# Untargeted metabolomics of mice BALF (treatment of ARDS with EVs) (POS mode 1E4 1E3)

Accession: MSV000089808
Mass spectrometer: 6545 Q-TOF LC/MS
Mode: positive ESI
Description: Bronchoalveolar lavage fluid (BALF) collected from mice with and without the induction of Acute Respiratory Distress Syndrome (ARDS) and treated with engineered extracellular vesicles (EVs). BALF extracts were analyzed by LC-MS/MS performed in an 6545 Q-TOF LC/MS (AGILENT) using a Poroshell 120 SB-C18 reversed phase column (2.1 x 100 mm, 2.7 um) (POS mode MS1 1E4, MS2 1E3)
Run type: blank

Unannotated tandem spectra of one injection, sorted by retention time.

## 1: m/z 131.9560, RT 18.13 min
s, > 30 %	101.9392,101.0085,99.9347,88.9686
m, 5–30 %	115.0765,103.9536,102.0158,87.9720,73.9452,68.9817

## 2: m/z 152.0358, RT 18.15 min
s, > 30 %	152.0359,120.0071,119.9808
m, 5–30 %	144.9445,142.9825,134.0217,133.9138,119.9654,110.9451,59.0730

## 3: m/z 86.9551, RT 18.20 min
s, > 30 %	59.0082,58.9585,58.9386,56.9402,55.9569,55.9316,55.0001,54.9468
m, 5–30 %	69.9341,56.9627

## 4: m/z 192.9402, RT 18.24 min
s, > 30 %	161.0193,131.0079,84.9599
m, 5–30 %	175.1111,156.9927,151.0471,142.9808,104.9926,97.9450,56.9623

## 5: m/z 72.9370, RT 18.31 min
s, > 30 %	72.9371,58.9704,55.0519
m, 5–30 %	60.9857,56.9601
w, ≤ 5 %	59.0108,55.9314,55.0899

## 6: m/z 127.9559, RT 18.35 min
s, > 30 %	121.0892,94.9691,82.0632,79.0141,56.9616,51.9404
m, 5–30 %	97.0050,96.9365,69.9335,55.9447

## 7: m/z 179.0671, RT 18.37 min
s, > 30 %	147.0435,147.0006,131.0092,117.0287
m, 5–30 %	161.0200,146.9337,116.9939,101.0080,88.9678,84.9600

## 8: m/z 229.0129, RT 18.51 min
s, > 30 %	211.0066,196.9899,180.9894,178.9772,166.9300,162.9799,150.9490,132.9016,84.9601,58.0621

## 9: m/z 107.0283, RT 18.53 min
s, > 30 %	75.0020,59.0076
m, 5–30 %	89.0182,77.0161,74.9311,72.9346,62.9788
w, ≤ 5 %	107.0295,88.9644

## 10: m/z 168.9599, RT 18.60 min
s, > 30 %	151.0348
m, 5–30 %	168.9609,141.0028,137.0197,136.9528,136.9318,133.0239
w, ≤ 5 %	106.9445,92.9623,90.9492

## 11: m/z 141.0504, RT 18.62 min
s, > 30 %	108.9747,79.0134
m, 5–30 %	122.9910,122.9483,109.0241,89.0178,84.9572,78.9651,78.9423,76.9962

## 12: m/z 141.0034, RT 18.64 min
s, > 30 %	141.0015,109.0244
m, 5–30 %	132.9614,123.0037,117.9361,108.9550,104.9617,97.0504,94.9604,78.9658

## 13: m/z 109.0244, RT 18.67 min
s, > 30 %	79.0114,76.9981
m, 5–30 %	90.9033,85.9628,84.9598,77.1127,76.9283,67.0493,59.0075,56.9910

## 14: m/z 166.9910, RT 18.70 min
s, > 30 %	106.9738,88.9534,84.9597
m, 5–30 %	136.9846,135.0217,120.9533,105.0103,104.9471,102.9326,58.9423

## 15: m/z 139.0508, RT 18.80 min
s, > 30 %	139.0542,121.0462,107.0286,106.9577
m, 5–30 %	136.9913,121.0054,102.9682,90.9560,74.9313,59.0091

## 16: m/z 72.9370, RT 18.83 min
s, > 30 %	72.9369,55.0544
m, 5–30 %	55.9353
w, ≤ 5 %	56.6405,55.9496

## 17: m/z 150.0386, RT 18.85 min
s, > 30 %	150.0385,119.9861,117.9884,117.9706,102.9467
m, 5–30 %	119.9509,116.9865,104.9616,87.9604,84.9599

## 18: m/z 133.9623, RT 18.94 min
s, > 30 %	102.0098
m, 5–30 %	133.9595,117.9349,116.9838,101.9488,101.0078,89.9719,71.9300,69.9828
w, ≤ 5 %	117.9545

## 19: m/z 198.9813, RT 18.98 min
s, > 30 %	180.9192,166.9591,150.9633,138.9651,120.9542,84.9597
m, 5–30 %	180.9837,152.9016,136.9857,135.1517

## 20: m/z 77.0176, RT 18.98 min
s, > 30 %	77.0179,75.0015,59.0291
m, 5–30 %	59.0060,56.9898
w, ≤ 5 %	50.7666

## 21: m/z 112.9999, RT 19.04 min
s, > 30 %	113.0006,95.0085,84.9601
w, ≤ 5 %	108.9514,94.9852,76.9937,76.9255,65.0003,57.0676,56.9411

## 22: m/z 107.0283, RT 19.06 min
s, > 30 %	89.0179,75.0031,59.0078
m, 5–30 %	88.9568,77.0155,56.9425
w, ≤ 5 %	75.0471,60.9852,59.0719,55.9330

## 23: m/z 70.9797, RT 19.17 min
s, > 30 %	70.9803
m, 5–30 %	68.9833

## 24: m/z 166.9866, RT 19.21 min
s, > 30 %	149.0066,148.9735,134.9580,130.9657,116.9857
m, 5–30 %	152.9196,139.0017,136.9832,96.9951,90.9677

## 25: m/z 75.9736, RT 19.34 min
s, > 30 %	58.0348
m, 5–30 %	75.9729,58.0643,52.5376

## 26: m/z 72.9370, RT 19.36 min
s, > 30 %	72.9353,58.9698,55.0556
m, 5–30 %	60.9841
w, ≤ 5 %	60.7641,59.0028

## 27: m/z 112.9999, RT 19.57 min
s, > 30 %	113.0003,95.0076,84.9590
m, 5–30 %	107.9769,89.9597,78.9783,76.9946,64.9981,56.9736
w, ≤ 5 %	98.9343

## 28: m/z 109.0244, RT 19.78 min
s, > 30 %	109.0249
m, 5–30 %	99.9728,90.9795,90.9006,81.0342,80.9928,79.0112,64.9990
w, ≤ 5 %	101.9368,80.9448

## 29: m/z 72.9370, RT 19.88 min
s, > 30 %	72.9372,58.9692
m, 5–30 %	67.9732,63.4616,63.0005,60.9868,50.0006
w, ≤ 5 %	59.4655,59.0092

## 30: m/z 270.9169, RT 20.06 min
s, > 30 %	252.9421,252.9047,224.9132
m, 5–30 %	234.9315,234.8981,210.9088,208.9129,178.9467,177.9018,164.8883

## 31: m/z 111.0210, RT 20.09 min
s, > 30 %	93.0126,75.0027,60.9865
m, 5–30 %	92.9994,90.9983,78.9854,74.9321,62.9897,60.9497
w, ≤ 5 %	92.9495

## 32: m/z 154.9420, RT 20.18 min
s, > 30 %	136.9320,123.0031
m, 5–30 %	154.9442,145.9481,137.0188,136.9819,136.9507,122.9294,95.0067
w, ≤ 5 %	135.0224

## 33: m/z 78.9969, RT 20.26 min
s, > 30 %	78.9967,60.9871
w, ≤ 5 %	77.0028,60.9509

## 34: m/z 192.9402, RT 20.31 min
s, > 30 %	192.9393,174.9717
m, 5–30 %	175.0211,175.0021,160.9625,160.9444,147.0149,146.9760,146.9363,132.9870

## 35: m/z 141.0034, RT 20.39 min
s, > 30 %	122.9503,95.0079
m, 5–30 %	108.9755,104.9929,90.9791,90.9034,84.9587,80.9451,64.9982,60.9867

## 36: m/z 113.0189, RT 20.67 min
s, > 30 %	95.0093,94.9895,92.9914,84.9576,76.9982,76.9279,75.0014,64.9989
m, 5–30 %	68.9835,60.9873

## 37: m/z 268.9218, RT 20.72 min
s, > 30 %	250.9044,232.9453,232.9125,225.8716,222.9185,218.9379,218.8822,214.9433,200.9342,154.9067

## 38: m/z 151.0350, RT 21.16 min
s, > 30 %	122.9489,105.0021,103.0142,100.9314,88.9694,86.9550,56.9422
m, 5–30 %	122.9684,104.9581,88.9096

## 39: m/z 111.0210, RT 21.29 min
s, > 30 %	111.0227,93.0122
m, 5–30 %	95.0272,92.9505,92.9403,82.9898,75.0029
w, ≤ 5 %	92.9761,60.9866

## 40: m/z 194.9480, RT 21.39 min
s, > 30 %	84.9602
m, 5–30 %	176.9581,166.9596,150.9633,146.8983,140.9603,136.0424,128.9596,122.9664,121.0086

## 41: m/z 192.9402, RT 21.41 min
s, > 30 %	174.9671,156.9626,100.9316,84.9602
m, 5–30 %	132.9873,132.9655,132.9225,96.9380,78.9949,74.9509

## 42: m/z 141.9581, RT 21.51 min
s, > 30 %	141.9574,110.0091,97.9682
m, 5–30 %	124.0080,113.9859,84.9588
w, ≤ 5 %	103.9008,97.1294

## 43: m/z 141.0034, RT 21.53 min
s, > 30 %	122.9502,108.9756,95.0092,68.9814,64.9983
m, 5–30 %	141.0047,123.0025,104.9904,80.9949,78.9663

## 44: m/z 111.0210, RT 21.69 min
s, > 30 %	93.0126,75.0024
m, 5–30 %	92.9999,92.8985,78.9845,74.9300,62.9983,62.9899,60.9849
w, ≤ 5 %	90.9971

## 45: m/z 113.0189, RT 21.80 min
s, > 30 %	113.0183,95.0079,84.9599
m, 5–30 %	97.9571,94.9383
w, ≤ 5 %	94.9866,68.9816,60.9844

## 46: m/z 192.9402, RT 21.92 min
s, > 30 %	192.9426
m, 5–30 %	174.9774,174.9489,164.9509,160.9896,146.9754,146.9379,121.0058
w, ≤ 5 %	165.0160,131.0132

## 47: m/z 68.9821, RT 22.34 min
s, > 30 %	59.4690

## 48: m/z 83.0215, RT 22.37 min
s, > 30 %	83.0212,56.9644,55.0549,54.9456
m, 5–30 %	55.0692,53.0358
w, ≤ 5 %	56.9980,55.0822

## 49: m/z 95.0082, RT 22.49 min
s, > 30 %	95.0084
m, 5–30 %	92.9925,76.9975,76.9282
w, ≤ 5 %	76.9612,62.9535

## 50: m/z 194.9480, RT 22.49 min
s, > 30 %	176.9684,130.9645,84.9592
m, 5–30 %	176.9903,166.9166,163.0362,162.9961,150.9598,104.9480,56.9630

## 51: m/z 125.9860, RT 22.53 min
s, > 30 %	84.9592,69.9828
m, 5–30 %	108.0398,97.9256,88.9516,78.0227,75.0218,74.9983,60.9865,56.9644

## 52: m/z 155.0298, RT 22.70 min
s, > 30 %	155.0285,123.0029,122.9285
m, 5–30 %	137.0202,136.9834,136.9526,136.9298,131.9637,118.9154,108.9850

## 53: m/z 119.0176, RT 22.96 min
s, > 30 %	101.0082
m, 5–30 %	119.0181,100.9318,74.9528,68.9820,62.9817
w, ≤ 5 %	90.9882,90.9015,86.9645,56.9408

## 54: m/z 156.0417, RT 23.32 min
s, > 30 %	156.0403,146.9149,138.9631,138.0548,112.0540,96.9912,96.9673,89.9688,78.9845,58.9610

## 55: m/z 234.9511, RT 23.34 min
s, > 30 %	198.9315
m, 5–30 %	216.9454,216.8975,206.9359,180.9187,161.0116,157.8983,149.0154,118.9183,84.9579

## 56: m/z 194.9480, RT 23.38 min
s, > 30 %	150.9623,84.9590
m, 5–30 %	176.8961,162.9210,158.9294,156.9555,144.9409,140.9601,120.9526,98.9813

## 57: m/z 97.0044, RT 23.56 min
s, > 30 %	68.9822
m, 5–30 %	97.0056,78.9967
w, ≤ 5 %	58.9614

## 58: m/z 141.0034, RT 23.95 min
s, > 30 %	95.0076
m, 5–30 %	122.9484,122.9263,108.9767,97.0814,92.9937,90.9022,84.9605,78.9669,76.9968

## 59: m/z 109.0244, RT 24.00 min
s, > 30 %	90.9030,85.9297,79.0137,77.0047,62.9809,60.9869,59.0064,58.9544
m, 5–30 %	84.9583,81.0344

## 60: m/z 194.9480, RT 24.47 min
s, > 30 %	84.9594
m, 5–30 %	176.9633,166.9576,163.0011,150.9618,144.9373,140.9562,109.0276,104.9596,98.9837

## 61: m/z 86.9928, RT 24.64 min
s, > 30 %	86.9926,68.9822
w, ≤ 5 %	55.9575

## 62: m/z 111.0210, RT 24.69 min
s, > 30 %	111.0216,93.0126
w, ≤ 5 %	93.0486,92.9417,75.0018,60.9873

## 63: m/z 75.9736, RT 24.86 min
s, > 30 %	75.9766,67.9721
w, ≤ 5 %	67.9971

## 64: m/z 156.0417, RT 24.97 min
s, > 30 %	128.9525,128.9386,119.9645,119.9362,101.9943,89.9969,89.9715,78.9838,75.0013
m, 5–30 %	56.9648
